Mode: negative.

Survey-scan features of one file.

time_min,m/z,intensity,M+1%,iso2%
7.75,178.837,3.0e0,-,-
7.75,142.881,3.0e0,-,-
7.75,146.936,1.3e1,-,-
7.75,136.891,8.1e0,-,-
7.76,125.872,2.3e1,-,-
7.76,143.871,6.0e0,-,-
7.76,171.884,3.0e0,-,-
7.76,137.896,3.0e0,-,-
7.77,206.969,2.0e1,-,-
7.77,215.860,6.4e0,-,-
7.77,167.871,4.1e0,-,-
7.77,123.872,2.0e0,-,-
7.78,135.897,9.1e0,-,-
7.78,469.777,7.6e0,-,-
7.78,405.251,3.0e0,-,-
7.79,126.880,4.1e0,-,-
7.80,218.864,1.0e1,-,-
7.80,178.975,9.8e0,-,-
7.80,138.010,3.0e0,-,-
7.81,125.928,1.1e1,-,-
7.81,730.021,3.0e0,-,-
7.81,130.891,3.0e0,-,-
7.81,863.277,2.0e0,-,-
7.83,102.949,3.0e1,-,-
7.83,171.890,6.1e0,-,-
7.84,127.870,1.7e1,-,-
7.85,141.874,6.1e0,-,-
7.86,117.930,2.9e1,-,-
7.86,130.891,3.0e0,-,-
7.86,126.938,5.1e0,-,-
7.88,135.902,9.1e0,-,-
7.88,160.843,7.1e0,-,-
7.89,199.795,3.0e0,-,-
7.91,250.844,5.1e0,-,-
7.91,1121.346,2.0e0,-,-
7.92,112.982,8.1e0,-,-
7.92,245.808,2.0e0,-,-
7.92,152.901,5.1e0,-,-
7.93,114.932,1.1e1,-,-
7.94,103.921,1.7e1,-,-
7.94,144.919,1.4e1,-,-
7.94,172.863,9.1e0,-,-
7.94,150.912,4.1e0,-,-
7.94,840.506,2.0e0,-,-
7.95,101.938,9.1e0,-,-
7.96,125.872,2.6e1,-,-
7.96,155.864,5.1e0,-,-
7.96,142.887,4.1e0,-,-
7.97,183.013,1.6e1,-,-
7.97,218.869,1.4e1,-,-
7.97,217.865,1.0e1,-,-
7.97,134.986,1.0e1,-,-
7.97,168.832,5.1e0,-,-
7.97,187.980,3.8e0,-,-
7.97,135.902,8.0e0,-,-
7.98,102.951,1.7e1,-,-
7.98,118.995,9.1e0,-,-
7.98,129.868,3.0e0,-,-
7.99,174.875,1.5e1,-,-
7.99,457.797,4.1e0,-,-
7.99,677.151,3.0e0,-,-
8.00,518.109,5.1e0,-,-
8.02,563.100,2.6e1,-,-
8.02,114.938,9.2e0,-,-
8.02,620.627,2.0e0,-,-
8.03,164.849,6.1e0,-,-
8.03,113.925,3.5e0,-,-
8.04,161.852,9.7e0,-,-
8.05,197.804,5.4e0,-,-
8.06,262.857,8.1e0,-,-
8.06,162.898,6.1e0,-,-
8.06,141.867,5.1e0,-,-
8.08,217.869,1.1e1,-,-
8.08,178.975,1.8e1,-,-
8.08,101.938,7.1e0,-,-
8.08,190.868,6.1e0,-,-
8.08,133.903,3.0e0,-,-
8.09,173.872,1.3e1,-,-
8.09,170.833,8.1e0,-,-
8.09,164.820,3.0e0,-,-
8.09,152.901,3.0e0,-,-
8.10,555.286,6.1e0,-,-
8.10,112.981,5.1e0,-,-
8.10,104.928,4.1e0,-,-
8.10,123.876,3.0e0,-,-
8.10,765.555,2.0e0,-,-
8.10,210.945,2.0e0,-,-
8.11,160.843,1.2e1,-,-
8.11,190.925,1.2e1,-,-
8.11,181.917,2.0e0,-,-
8.12,134.892,1.9e1,-,-
8.12,162.841,1.0e1,-,-
8.13,562.091,2.1e1,-,-
8.13,183.015,1.3e1,-,-
8.13,188.853,6.1e0,-,-
8.13,143.870,3.0e0,-,-
8.14,146.883,3.0e0,-,-
8.15,129.873,6.2e0,-,-
8.15,112.985,5.1e0,-,-
8.15,259.791,3.0e0,-,-
8.15,177.837,3.0e0,-,-
8.16,187.976,6.1e0,-,-
8.16,172.829,5.1e0,-,-
8.16,517.105,5.1e0,-,-
8.18,183.010,1.1e1,-,-
8.18,195.812,7.1e0,-,-
8.18,436.766,3.0e0,-,-
8.18,214.858,2.0e0,-,-
8.19,125.873,2.6e1,-,-
8.19,555.268,4.1e0,-,-
8.20,141.867,7.1e0,-,-
8.21,146.938,1.3e1,-,-
8.21,136.895,5.1e0,-,-
8.21,457.805,3.0e0,-,-
8.21,241.806,2.0e0,-,-
8.22,214.858,2.0e0,-,-
8.23,160.841,1.3e1,-,-
8.23,145.867,4.1e0,-,-
8.23,564.123,4.1e0,-,-
8.24,114.935,1.1e1,-,-
8.24,191.843,2.0e0,-,-
8.25,173.867,1.2e1,-,-
8.27,102.950,2.8e1,-,-
8.27,162.984,2.2e1,-,-
8.28,206.974,2.2e1,-,-
8.28,125.878,2.1e1,-,-
8.28,534.101,5.1e0,-,-
8.28,169.863,2.3e0,-,-
8.29,115.918,3.3e1,-,-
8.29,162.842,1.2e1,-,-
8.29,563.096,1.0e1,-,-
8.29,215.873,7.1e0,-,-
8.29,199.799,4.1e0,-,-
8.30,598.707,2.0e0,-,-
8.30,183.015,1.1e1,-,-
8.30,153.884,3.0e0,-,-
8.31,117.930,2.4e1,-,-
8.31,135.901,1.1e1,-,-
8.31,112.988,5.1e0,-,-
8.31,270.784,3.0e0,-,-
8.31,106.995,3.0e0,-,-
8.32,174.878,1.1e1,-,-
8.34,183.011,8.1e0,-,-
8.34,157.864,6.1e0,-,-
8.34,105.931,4.1e0,-,-
8.35,216.854,4.1e0,-,-
8.35,208.829,3.0e0,-,-
8.35,180.912,3.0e0,-,-
8.36,146.936,1.4e1,-,-
8.38,123.878,3.0e0,-,-
8.39,122.894,7.1e0,-,-
8.39,229.020,4.1e0,-,-
8.40,216.866,8.4e0,-,-
8.40,135.897,8.1e0,-,-
8.40,186.882,5.2e0,-,-
8.40,118.922,4.1e0,-,-
8.41,187.861,7.1e0,-,-
8.41,162.984,1.6e1,-,-
8.41,125.930,1.4e1,-,-
8.42,117.929,2.6e1,-,-
8.42,199.851,7.1e0,-,-
8.43,146.938,2.5e1,-,-
8.44,143.991,5.1e0,-,-
8.45,144.920,1.1e1,-,-
8.45,677.111,3.0e0,-,-
8.45,225.893,3.0e0,-,-
8.46,135.903,1.3e1,-,-
8.46,183.016,1.2e1,-,-
8.46,134.984,9.1e0,-,-
8.46,205.840,7.1e0,-,-
8.46,151.876,6.1e0,-,-
8.46,141.868,9.1e0,-,-
8.47,151.921,3.0e0,-,-
8.48,170.833,1.0e1,-,-
8.48,821.526,2.0e0,-,-
8.48,695.094,2.0e0,-,-
8.49,207.930,3.0e0,-,-
8.50,125.874,3.2e1,-,-
8.51,206.825,6.1e0,-,-
8.51,153.870,6.1e0,-,-
8.51,128.925,4.1e0,-,-
8.51,185.869,2.0e0,-,-
8.52,114.931,1.4e1,-,-
8.52,218.868,1.1e1,-,-
8.52,671.357,4.1e0,-,-
8.52,136.971,2.0e0,-,-
8.52,559.316,3.0e0,-,-
8.53,159.854,8.1e0,-,-
8.53,163.859,5.4e0,-,-
8.53,350.838,3.0e0,-,-
8.53,171.865,2.0e0,-,-
8.53,133.011,2.0e0,-,-
8.54,112.984,6.1e0,-,-
8.54,172.869,5.5e0,-,-
8.54,118.015,3.0e0,-,-
8.54,1493.930,2.0e0,-,-
8.55,162.837,1.2e1,-,-
8.55,150.907,4.1e0,-,-
8.55,543.727,2.0e0,-,-
8.56,197.808,1.4e1,-,-
8.56,101.939,5.1e0,-,-
8.56,532.724,2.0e0,-,-
8.56,880.492,2.0e0,-,-
8.57,118.928,1.0e1,-,-
8.57,199.853,7.1e0,-,-
8.57,126.886,4.1e0,-,-
8.57,176.836,4.1e0,-,-
8.58,103.920,1.5e1,-,-
8.58,114.936,1.4e1,-,-
8.58,469.794,5.1e0,-,-
8.58,146.887,4.1e0,-,-
8.58,156.896,3.0e0,-,-
8.58,126.927,3.0e0,-,-
8.59,103.948,2.0e0,-,-
8.60,587.340,2.0e0,-,-
8.61,209.833,4.1e0,-,-
8.61,440.828,2.0e0,-,-
8.62,134.898,2.3e1,-,-
8.62,118.990,9.1e0,-,-
8.62,135.896,7.2e0,-,-
8.62,136.894,6.2e0,-,-
8.63,100.933,2.8e1,-,-
8.63,715.622,2.0e0,-,-
8.64,162.979,9.1e0,-,-
8.64,141.864,7.1e0,-,-
8.64,952.410,2.0e0,-,-
8.64,161.931,2.0e0,-,-
8.65,146.938,1.4e1,-,-
8.65,173.872,1.3e1,-,-
8.65,122.894,8.1e0,-,-
8.65,123.898,4.5e0,-,-
8.65,209.833,4.1e0,-,-
8.66,127.871,2.0e1,-,-
8.66,178.861,5.7e0,-,-
8.67,146.931,1.4e1,-,-
8.67,134.984,1.3e1,-,-
8.67,429.795,4.1e0,-,-
8.67,387.766,3.0e0,-,-
8.68,117.930,2.3e1,-,-
8.68,496.734,4.1e0,-,-
8.68,576.686,3.0e0,-,-
8.68,143.862,9.2e0,-,-
8.69,144.925,1.7e1,-,-
8.69,118.932,1.1e1,-,-
8.70,102.948,2.7e1,-,-
8.70,207.838,1.1e1,-,-
8.70,169.898,4.1e0,-,-
8.71,125.876,2.6e1,-,-
8.71,157.864,7.1e0,-,-
8.71,163.844,6.3e0,-,-
8.72,272.792,7.8e0,-,-
8.72,129.929,3.0e0,-,-
8.73,145.933,1.6e1,-,-
8.73,137.901,4.1e0,-,-
8.74,104.931,5.1e0,-,-
8.74,156.862,4.1e0,-,-
8.74,278.873,2.0e0,-,-
8.75,1129.354,4.1e0,-,-
8.76,170.835,9.1e0,-,-
8.76,101.933,8.1e0,-,-
8.76,128.922,3.0e0,-,-
8.76,335.778,2.0e0,-,-
8.77,189.857,8.1e0,-,-
8.77,349.179,7.1e0,-,-
8.77,143.865,6.1e0,-,-
8.77,119.919,3.8e0,-,-
8.77,171.848,3.0e0,-,-
8.78,122.892,6.1e0,-,-
8.78,204.824,2.0e0,-,-
8.79,172.830,6.1e0,-,-
8.80,144.921,1.3e1,-,-
8.80,146.932,1.1e1,-,-
8.80,155.873,4.8e0,-,-
8.80,110.950,2.0e0,-,-
8.81,127.871,1.9e1,-,-
8.81,217.857,1.5e1,-,-
8.81,183.013,1.2e1,-,-
8.81,123.905,5.1e0,-,-
8.82,134.896,1.9e1,-,-
8.83,153.871,6.1e0,-,-
8.84,544.744,3.0e0,-,-
8.85,137.009,3.7e1,-,-
8.85,125.876,3.2e1,-,-
8.85,262.857,7.6e0,-,-
8.85,176.865,7.1e0,-,-
8.85,215.867,7.1e0,-,-
8.85,216.853,5.1e0,-,-
8.85,198.862,4.8e0,-,-
8.85,1042.396,2.0e0,-,-
8.86,145.934,1.1e1,-,-
8.87,117.928,2.3e1,-,-
8.87,173.871,1.9e1,-,-
8.87,146.939,1.8e1,-,-
8.88,209.833,4.1e0,-,-
8.89,405.272,8.1e0,-,-
8.90,125.872,3.3e1,-,-
8.90,206.973,1.5e1,-,-
8.90,161.873,7.1e0,-,-
8.91,127.872,2.1e1,-,-
8.91,195.809,1.1e1,-,-
8.91,317.790,2.0e0,-,-
8.92,143.862,9.1e0,-,-
8.92,179.839,5.1e0,-,-
8.93,145.929,1.6e1,-,-
8.93,187.847,8.9e0,-,-
8.93,114.930,8.1e0,-,-
8.95,178.978,1.2e1,-,-
8.95,469.780,6.1e0,-,-
8.96,129.932,3.0e0,-,-
8.96,125.932,1.0e1,-,-
8.96,510.033,7.1e0,-,-
8.97,134.986,1.0e1,-,-
8.97,349.180,7.1e0,-,-
8.98,520.057,1.5e1,-,-
8.98,469.767,4.1e0,-,-
8.99,122.890,5.1e0,-,-
9.00,101.935,7.1e0,-,-
9.01,102.950,2.7e1,-,-
9.01,100.931,2.7e1,-,-
9.02,142.939,5.1e0,-,-
9.03,144.924,1.9e1,-,-
9.03,122.898,7.6e0,-,-
9.04,125.871,3.6e1,-,-
9.05,125.925,1.7e1,-,-
9.06,159.869,9.1e0,-,-
9.07,197.817,1.0e1,-,-
9.07,100.932,2.5e1,-,-
9.07,173.866,1.7e1,-,-
9.07,647.025,7.1e0,-,-
9.08,134.893,1.9e1,-,-
9.08,170.832,1.0e1,-,-
9.08,118.904,4.7e0,-,-
9.09,114.933,1.3e1,-,-
9.09,118.934,1.3e1,-,-
9.09,134.987,1.0e1,-,-
9.10,221.152,2.0e1,-,-
9.11,190.921,7.5e0,-,-
9.11,352.850,7.1e0,-,-
9.12,236.107,3.0e1,-,-
9.13,183.017,1.3e1,-,-
9.14,137.011,3.4e1,-,-
9.14,118.928,1.1e1,-,-
9.14,195.805,9.1e0,-,-
9.15,136.895,1.0e1,-,-
9.16,161.864,1.1e1,-,-
9.17,137.007,3.7e1,-,-
9.17,100.934,2.6e1,-,-
9.17,127.870,2.2e1,-,-
9.17,134.988,1.2e1,-,-
9.18,217.856,8.1e0,-,-
9.18,178.981,5.5e0,-,-
9.19,207.838,1.1e1,-,-
9.19,168.838,7.6e0,-,-
9.19,104.928,4.1e0,-,-
9.20,127.874,2.3e1,-,-
9.20,172.852,8.3e0,-,-
9.22,143.866,1.0e1,-,-
9.22,122.891,7.1e0,-,-
9.23,112.989,8.5e0,-,-
9.23,127.938,7.1e0,-,-
9.23,190.927,5.2e0,-,-
9.24,218.874,9.8e0,-,-
9.25,157.860,6.1e0,-,-
9.26,145.932,1.5e1,-,-
9.26,155.870,6.5e0,-,-
9.27,122.891,7.1e0,-,-
9.28,531.087,1.8e1,-,-
9.30,368.983,1.5e1,-,-
9.31,405.261,1.0e1,-,-
9.32,236.104,1.6e1,-,-
9.33,162.837,1.4e1,-,-
9.33,101.934,1.0e1,-,-
9.34,161.853,1.3e1,-,-
9.34,180.882,8.0e0,-,-
9.35,125.931,1.7e1,-,-
9.35,187.850,1.0e1,-,-
9.35,123.905,9.1e0,-,-
9.38,114.937,1.5e1,-,-
9.38,206.976,1.4e1,-,-
9.38,197.809,1.3e1,-,-
9.38,172.869,8.1e0,-,-
9.39,125.873,3.4e1,-,-
9.39,143.875,8.6e0,-,-
9.39,339.196,7.4e0,-,-
9.40,134.897,1.9e1,-,-
9.40,161.916,2.0e0,-,-
9.41,199.807,9.1e0,-,-
9.43,137.009,3.2e1,-,-
9.43,144.927,1.2e1,-,-
9.43,112.987,7.1e0,-,-
9.44,368.974,3.3e1,-,-
9.44,197.816,5.7e0,-,-
9.45,262.862,9.1e0,-,-
9.45,105.933,3.0e0,-,-
9.45,916.459,3.0e0,-,-
9.45,469.776,8.0e0,-,-
9.46,104.932,3.0e0,-,-
9.46,128.941,2.0e0,-,-
9.47,137.896,4.1e0,-,-
9.48,103.921,1.7e1,-,-
